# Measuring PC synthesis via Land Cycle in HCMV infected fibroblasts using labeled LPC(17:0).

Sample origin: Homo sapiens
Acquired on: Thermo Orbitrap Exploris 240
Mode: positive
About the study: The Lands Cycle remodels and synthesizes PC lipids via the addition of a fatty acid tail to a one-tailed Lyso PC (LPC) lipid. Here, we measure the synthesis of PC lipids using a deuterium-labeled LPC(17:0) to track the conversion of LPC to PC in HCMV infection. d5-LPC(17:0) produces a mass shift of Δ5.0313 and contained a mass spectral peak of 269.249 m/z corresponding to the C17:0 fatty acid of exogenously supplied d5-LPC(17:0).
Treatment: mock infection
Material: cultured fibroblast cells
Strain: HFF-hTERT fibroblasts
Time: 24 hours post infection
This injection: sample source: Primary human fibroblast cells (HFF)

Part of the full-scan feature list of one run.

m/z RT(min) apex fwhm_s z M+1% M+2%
1018.627 6.00 9.1e4 3 - - -
531.462 6.00 8.1e4 43 - - -
454.374 6.00 6.8e4 14 - - -
409.329 6.02 3.6e5 5 1 28 -
369.336 6.02 3.0e5 4 - - -
387.347 6.02 2.3e5 4 - - -
572.488 6.02 1.5e5 30 - - -
878.779 6.02 1.2e5 3 - - -
853.707 6.02 1.1e5 5 - - -
546.488 6.02 9.1e4 30 - - -
849.505 6.02 7.3e4 5 - - -
772.548 6.02 7.0e4 35 - - -
439.462 6.03 5.9e5 5 1 32 -
519.488 6.03 2.2e5 3 - - -
593.598 6.03 1.4e5 5 - - -
323.226 6.03 1.0e5 7 - - -
391.213 6.03 9.0e4 4 - - -
329.243 6.03 8.9e4 5 - - -
751.567 6.03 8.7e4 8 - - -
465.355 6.03 8.5e4 26 - - -
527.188 6.03 8.4e4 4 - - -
383.283 6.03 7.8e4 5 - - -
819.516 6.03 5.7e4 5 - - -
429.373 6.03 5.6e4 3 - - -
254.248 6.03 5.5e4 4 - - -
675.676 6.05 7.0e5 4 1 47 -
321.315 6.05 6.8e5 4 1 21 -
341.268 6.05 2.8e5 25 1 26 -
303.305 6.05 1.7e5 5 - - -
376.298 6.05 8.9e4 4 - - -
459.201 6.05 8.9e4 9 - - -
621.629 6.05 8.6e4 5 - - -
860.542 6.05 8.3e4 7 1 56 -
750.600 6.05 8.2e4 6 - - -
425.446 6.05 8.2e4 6 - - -
911.749 6.05 7.9e4 4 1 60 -
304.308 6.05 7.0e4 4 - - -
397.415 6.05 6.8e4 4 - - -
504.417 6.05 6.4e4 23 - - -
751.603 6.05 6.4e4 4 - - -
1157.735 6.05 5.7e4 7 - - -
237.079 6.05 5.6e4 5 - - -
836.542 6.06 1.3e5 7 1 48 -
523.300 6.06 7.6e4 5 - - -
424.218 6.06 7.3e4 17 - - -
405.300 6.06 5.6e4 10 - - -
891.511 6.07 1.5e5 12 1 59 -
425.339 6.07 1.5e5 6 1 34 -
385.346 6.07 1.5e5 5 1 27 -
760.548 6.07 9.8e4 8 1 38 -
586.438 6.07 7.8e4 3 - - -
752.587 6.07 6.3e4 3 - - -
792.575 6.07 5.8e4 13 - - -
824.542 6.07 5.6e4 3 - - -
886.558 6.09 2.5e5 3 1 55 18
673.527 6.09 2.0e5 7 1 39 -
606.449 6.09 1.5e5 10 - - -
367.336 6.09 8.4e4 6 - - -
913.494 6.09 7.6e4 6 - - -
1189.717 6.09 6.7e4 3 - - -
532.436 6.09 6.6e4 4 - - -
818.590 6.09 5.8e4 21 1 49 -
410.348 6.09 5.7e4 20 - - -
1022.661 6.10 1.8e5 5 1 62 22
821.637 6.10 9.2e4 5 - - -
1167.735 6.10 9.2e4 3 1 58 -
720.517 6.10 8.5e4 10 1 58 -
1044.644 6.10 7.6e4 4 1 96 -
1243.752 6.10 7.5e4 3 - - -
590.433 6.10 6.5e4 21 - - -
650.475 6.10 6.0e4 10 - - -
776.579 6.11 6.4e5 8 1 44 11
363.157 6.11 7.9e4 58 - - -
812.542 6.13 2.2e5 5 1 54 -
817.498 6.13 1.9e5 5 1 47 -
839.480 6.13 7.2e4 4 - - -
399.264 6.13 6.8e4 5 - - -
741.551 6.13 5.7e4 4 - - -
764.543 6.13 5.7e4 5 - - -
719.569 6.14 2.7e5 7 1 43 11
934.639 6.14 2.0e5 8 1 74 24
371.101 6.14 1.5e5 10 1 28 15
862.558 6.14 1.2e5 7 1 59 -
679.598 6.14 9.9e4 7 1 60 -
769.498 6.14 8.8e4 5 - - -
868.516 6.14 6.0e4 12 - - -
497.382 6.16 9.1e4 70 - - -
887.692 6.16 7.4e4 3 - - -
581.454 6.16 5.9e4 4 - - -
508.369 6.17 1.2e5 25 - - -
1010.661 6.17 9.6e4 3 1 76 -
1032.643 6.17 6.4e4 3 - - -
488.467 6.17 6.4e4 6 - - -
1244.784 6.18 1.9e5 3 1 80 -
661.528 6.18 1.0e5 7 1 37 -
1293.747 6.18 9.3e4 3 1 67 -
691.538 6.20 5.7e4 7 - - -
865.495 6.21 7.0e5 5 1 44 -
821.532 6.21 5.3e5 5 1 54 -
520.436 6.21 4.9e5 27 1 34 -
385.274 6.21 3.5e5 5 1 30 -
547.520 6.21 2.9e5 4 1 45 -
803.521 6.21 2.4e5 5 1 42 -
850.250 6.21 2.3e5 5 1 70 60
774.564 6.21 1.9e5 37 - - -
933.483 6.21 1.3e5 4 1 56 -
506.420 6.21 1.3e5 26 - - -
445.306 6.21 9.5e4 10 - - -
922.652 6.21 8.5e4 6 1 75 -
340.293 6.21 8.2e4 7 - - -
869.510 6.21 8.0e4 4 1 49 -
524.444 6.21 7.2e4 6 - - -
864.553 6.21 6.1e4 3 - - -
927.465 6.21 5.7e4 3 - - -
750.564 6.22 1.8e5 12 - - -
226.253 6.22 1.1e5 5 - - -
478.410 6.22 8.3e4 9 - - -
1062.653 6.24 3.1e5 4 1 53 -
431.179 6.24 1.7e5 4 1 28 -
795.514 6.24 1.4e5 7 1 57 -
773.532 6.24 6.8e4 7 - - -
762.564 6.24 5.9e4 10 1 44 -
1040.672 6.25 5.4e5 4 1 61 19
1181.751 6.25 3.8e5 4 1 58 24
441.298 6.25 3.6e5 36 1 30 -
268.300 6.25 2.2e5 16 - - -
1203.733 6.25 2.0e5 4 1 70 -
791.562 6.25 1.0e5 11 - - -
814.559 6.25 1.0e5 10 1 60 -
357.300 6.27 1.1e5 4 - - -
775.567 6.27 9.7e4 33 - - -
721.585 6.27 7.2e4 6 1 60 -
507.365 6.28 4.1e5 25 - - -
716.229 6.28 1.3e5 5 1 48 -
801.583 6.28 7.5e4 23 - - -
566.418 6.28 6.5e4 3 - - -
739.536 6.28 5.5e4 7 - - -
717.554 6.29 2.6e5 8 1 38 -
867.512 6.29 9.7e4 4 - - -
338.284 6.29 6.5e4 44 - - -
425.339 6.29 6.2e4 4 - - -
721.645 6.31 2.6e5 11 1 48 12
840.574 6.31 2.6e5 14 1 53 -
864.574 6.31 2.5e5 5 1 52 -
845.530 6.31 2.1e5 5 1 56 -
869.529 6.31 1.8e5 5 1 64 -
676.491 6.31 1.3e5 11 1 50 -
804.611 6.31 1.3e5 16 1 50 -
900.558 6.31 1.3e5 4 1 51 -
722.533 6.31 1.1e5 11 - - -
852.558 6.31 9.9e4 7 1 48 -
857.514 6.31 9.6e4 7 1 59 -
905.514 6.31 8.4e4 5 1 67 -
823.543 6.31 7.8e4 9 - - -
847.549 6.31 5.8e4 3 1 71 -
575.503 6.32 1.3e5 7 1 39 -
504.426 6.32 1.2e5 7 1 33 -
534.452 6.32 8.6e4 19 - - -
664.491 6.32 6.5e4 11 1 49 -
835.532 6.32 5.6e4 6 - - -
876.558 6.33 4.5e5 5 1 42 -
881.514 6.33 3.3e5 5 1 53 -
1050.672 6.33 2.6e5 4 1 46 -
599.503 6.33 2.4e5 5 1 47 -
1006.666 6.33 2.2e5 4 1 67 -
859.532 6.33 1.7e5 5 1 55 -
582.207 6.33 1.3e5 3 - - -
903.495 6.33 1.1e5 5 1 60 -
687.543 6.33 8.9e4 7 - - -
1134.673 6.33 8.1e4 5 1 42 -
1068.684 6.33 7.8e4 4 1 64 -
1125.797 6.33 6.3e4 3 - - -
1090.666 6.35 3.8e5 4 1 68 24
503.414 6.35 3.7e5 24 - - -
1072.655 6.35 2.1e5 4 1 66 -
850.615 6.35 2.0e5 7 1 52 -
1114.647 6.35 1.8e5 3 1 55 -
766.559 6.35 1.8e5 4 1 42 -
1104.618 6.35 1.8e5 3 1 51 -
1062.632 6.35 1.7e5 3 1 56 -
749.532 6.35 1.5e5 5 1 50 -
800.580 6.35 1.4e5 23 - - -
313.274 6.35 1.3e5 5 - - -
1108.629 6.35 1.1e5 3 - - -
1041.703 6.35 1.1e5 3 - - -
1131.637 6.35 9.8e4 3 - - -
520.509 6.35 9.5e4 3 - - -
544.457 6.35 8.5e4 26 - - -
427.173 6.35 8.0e4 34 - - -
1099.570 6.35 7.0e4 3 - - -
252.268 6.35 6.2e4 4 - - -
391.318 6.35 5.6e4 4 - - -
771.514 6.36 3.1e5 4 1 54 -
395.350 6.36 2.5e5 4 1 26 -
373.368 6.36 1.7e5 4 - - -
680.522 6.36 1.0e5 7 1 40 -
793.496 6.36 8.5e4 6 1 63 -
705.553 6.36 7.8e4 6 - - -
471.405 6.36 6.8e4 40 - - -
523.339 6.36 5.6e4 18 - - -
697.525 6.37 6.6e5 8 1 43 10
926.574 6.37 1.5e5 5 1 55 -
900.600 6.37 1.1e5 3 - - -
433.331 6.37 1.1e5 28 1 37 -
931.529 6.37 7.2e4 4 1 85 -
492.389 6.37 6.0e4 9 - - -
878.619 6.39 1.4e5 4 1 52 -
425.339 6.39 5.9e4 3 - - -
453.394 6.39 5.9e4 24 - - -
885.548 6.40 5.0e5 5 1 52 -
929.511 6.40 3.6e5 4 1 55 -
816.574 6.40 1.2e5 10 1 58 -
765.512 6.40 8.8e4 7 1 40 -
997.499 6.40 7.0e4 8 - - -
625.519 6.42 6.3e5 5 1 49 12
362.339 6.42 1.2e5 4 - - -
986.668 6.42 7.3e4 5 - - -
455.313 6.42 6.0e4 38 - - -
421.365 6.43 2.2e5 4 1 27 -
494.405 6.43 1.2e5 4 - - -
876.631 6.43 1.1e5 7 1 58 -
578.499 6.43 1.1e5 4 - - -
900.631 6.43 8.6e4 7 1 61 -
775.548 6.44 6.7e5 4 1 46 10
819.511 6.44 5.5e5 4 1 49 -
748.548 6.44 2.9e5 11 1 47 -
757.537 6.44 2.0e5 5 1 39 -
887.498 6.44 1.3e5 4 - - -
437.360 6.44 1.2e5 4 - - -
397.368 6.44 1.1e5 3 - - -
608.465 6.44 1.0e5 10 1 48 -
399.383 6.44 9.4e4 5 - - -
876.668 6.44 8.5e4 4 - - -
1026.692 6.47 5.3e5 4 1 56 19
690.507 6.47 1.5e5 15 1 35 -
734.496 6.47 1.1e5 25 - - -
738.564 6.47 7.1e4 7 - - -
812.579 6.47 6.0e4 7 - - -
911.563 6.47 5.8e4 3 - - -
781.499 6.47 5.6e4 6 - - -
366.373 6.48 6.3e5 5 1 29 -
1048.674 6.48 3.2e5 4 1 58 -
808.511 6.48 2.1e5 21 - - -
928.589 6.48 1.6e5 5 1 50 -
934.548 6.48 6.3e4 7 - - -
702.506 6.50 6.6e5 12 1 43 -
240.269 6.50 2.4e5 4 - - -
791.528 6.50 1.6e5 8 1 46 -
801.551 6.50 1.5e5 3 1 44 -
824.579 6.50 9.6e4 23 - - -
520.509 6.50 9.3e4 3 - - -
562.519 6.50 9.0e4 3 - - -
942.564 6.50 8.6e4 3 - - -
847.545 6.50 6.3e4 7 - - -
925.269 6.51 1.8e5 4 1 63 45
924.268 6.51 1.7e5 6 - - -
640.587 6.51 1.5e5 7 1 40 -
890.574 6.51 1.3e5 4 1 56 -
844.613 6.51 1.2e5 3 - - -
431.352 6.51 9.9e4 4 - - -
952.593 6.51 9.8e4 3 - - -
895.529 6.51 9.2e4 6 1 75 -
738.624 6.51 7.6e4 4 - - -
463.378 6.53 3.0e5 6 1 31 -
445.368 6.53 1.6e5 6 1 35 -
700.488 6.53 1.3e5 12 1 41 -
536.504 6.53 1.2e5 6 1 50 -
699.541 6.53 8.6e4 11 - - -
926.647 6.53 7.5e4 7 - - -
480.405 6.53 6.5e4 5 - - -
785.513 6.53 5.6e4 8 - - -
1038.692 6.54 1.6e5 4 1 61 -
1060.674 6.54 1.2e5 3 1 60 -
1255.788 6.54 8.4e4 4 - - -
520.421 6.54 8.1e4 7 - - -
403.276 6.55 1.5e5 6 - - -
866.589 6.55 8.9e4 7 1 72 -
835.545 6.55 8.2e4 7 - - -
634.480 6.55 8.0e4 13 - - -
871.545 6.55 6.5e4 4 - - -
830.590 6.55 6.1e4 5 - - -
577.519 6.57 5.4e5 5 1 39 -
677.559 6.57 5.0e5 8 1 42 12
859.529 6.57 4.6e5 5 1 49 -
878.574 6.57 4.5e5 5 1 58 -
883.530 6.57 4.1e5 5 1 50 -
823.545 6.57 3.9e5 5 1 37 -
854.574 6.57 3.8e5 5 1 51 -
818.590 6.57 3.0e5 5 1 45 -
837.548 6.57 2.5e5 5 1 50 -
861.549 6.57 2.3e5 3 1 59 -
881.511 6.57 1.8e5 5 1 53 -
801.563 6.57 1.6e5 6 1 48 -
905.511 6.57 1.4e5 5 - - -
602.522 6.57 1.4e5 5 - - -
730.528 6.57 1.0e5 6 - - -
365.305 6.57 1.0e5 5 - - -
417.253 6.57 7.9e4 7 - - -
788.615 6.57 7.3e4 11 - - -
1259.799 6.57 6.8e4 4 - - -
1277.769 6.57 6.2e4 3 - - -
602.447 6.57 5.7e4 9 - - -
469.365 6.58 2.6e5 4 1 39 -
548.504 6.58 2.4e5 4 1 55 -
447.347 6.58 2.1e5 28 - - -
480.418 6.58 1.2e5 6 - - -
624.640 6.58 8.1e4 7 - - -
835.530 6.58 6.8e4 11 - - -
711.540 6.59 6.4e5 8 1 45 9
401.279 6.59 3.0e5 7 1 24 -
741.551 6.59 2.7e5 7 1 42 -
638.655 6.59 2.3e5 6 1 34 -
378.313 6.59 1.5e5 6 - - -
736.490 6.59 1.0e5 4 - - -
282.279 6.59 8.8e4 7 - - -
830.493 6.59 8.3e4 18 - - -
469.329 6.59 7.9e4 13 - - -
559.517 6.59 6.7e4 4 - - -
562.519 6.61 1.8e5 4 - - -
716.566 6.61 1.6e5 4 - - -
1209.782 6.61 1.5e5 4 1 92 -
852.631 6.61 1.1e5 7 1 71 -
803.598 6.61 1.1e5 10 - - -
1232.768 6.61 7.2e4 4 - - -
738.548 6.62 3.7e5 4 1 38 -
512.504 6.62 2.2e5 9 1 35 -
698.556 6.62 1.5e5 3 - - -
764.521 6.62 1.3e5 4 - - -
266.284 6.62 1.1e5 4 - - -
779.527 6.62 8.1e4 8 - - -
718.528 6.62 5.8e4 7 - - -
727.507 6.64 1.8e5 9 - - -
528.404 6.64 1.1e5 19 - - -
638.499 6.64 1.1e5 13 - - -
732.554 6.64 7.4e4 10 - - -
498.400 6.64 7.2e4 29 - - -
342.272 6.64 5.6e4 6 - - -
811.545 6.64 5.6e4 5 - - -
863.563 6.65 4.4e5 6 1 57 27
907.527 6.65 3.1e5 5 1 68 -
790.247 6.65 1.3e5 5 - - -
750.504 6.65 1.1e5 12 1 53 -
712.490 6.65 7.5e4 3 - - -
288.922 6.65 7.4e4 7 - - -
964.684 6.65 7.3e4 3 - - -
806.590 6.65 6.1e4 5 - - -
373.044 6.66 5.9e5 4 1 16 -
342.017 6.66 3.8e5 4 - - -
357.013 6.66 3.6e5 4 - - -
1235.799 6.66 3.5e5 7 1 72 37
324.986 6.66 3.1e5 4 - - -
401.075 6.66 2.2e5 4 - - -
342.997 6.66 2.2e5 3 - - -
466.140 6.66 2.2e5 3 - - -
427.295 6.66 2.0e5 6 - - -
864.639 6.66 1.5e5 4 - - -
886.621 6.66 1.3e5 4 - - -
225.043 6.66 1.2e5 6 - - -
471.214 6.66 9.3e4 90 - - -
484.384 6.66 7.1e4 11 - - -
664.457 6.66 6.8e4 13 - - -
856.508 6.66 5.7e4 11 - - -
771.513 6.68 3.9e5 4 1 32 -
226.253 6.68 3.2e5 4 - - -
1257.781 6.68 2.2e5 7 1 81 -
734.569 6.68 1.7e5 10 - - -
786.527 6.68 1.4e5 7 - - -
422.217 6.68 1.1e5 10 - - -
749.531 6.68 9.9e4 4 - - -
800.519 6.68 9.2e4 7 - - -
479.320 6.68 8.8e4 22 - - -
772.547 6.68 8.5e4 4 - - -
453.225 6.68 7.7e4 29 - - -
550.353 6.68 6.9e4 20 - - -
632.528 6.69 6.2e5 4 1 43 -
933.546 6.69 5.5e5 5 1 52 47
553.389 6.69 4.3e5 4 1 36 -
651.534 6.69 4.1e5 3 1 38 -
726.504 6.69 4.1e5 16 - - -
766.558 6.69 3.0e5 5 1 45 -
802.595 6.69 2.1e5 23 - - -
404.329 6.69 1.7e5 7 - - -
955.527 6.69 1.5e5 3 1 60 -
524.540 6.69 8.7e4 4 - - -
852.552 6.69 7.7e4 5 - - -
878.646 6.70 7.2e5 7 1 62 17
999.514 6.70 3.4e5 5 1 70 -
573.491 6.70 2.8e5 16 - - -
989.486 6.70 1.1e5 4 - - -
1464.894 6.70 9.7e4 4 - - -
533.450 6.70 9.3e4 8 - - -
988.684 6.72 5.9e5 4 1 45 -
721.460 6.72 5.8e5 4 1 52 -
925.518 6.72 3.4e5 3 1 50 -
422.339 6.72 2.2e5 6 - - -
1796.103 6.72 2.2e5 3 1 76 -
993.497 6.72 2.2e5 3 1 56 -
767.541 6.72 1.9e5 12 - - -
513.415 6.72 1.8e5 16 - - -
953.552 6.72 1.7e5 3 - - -
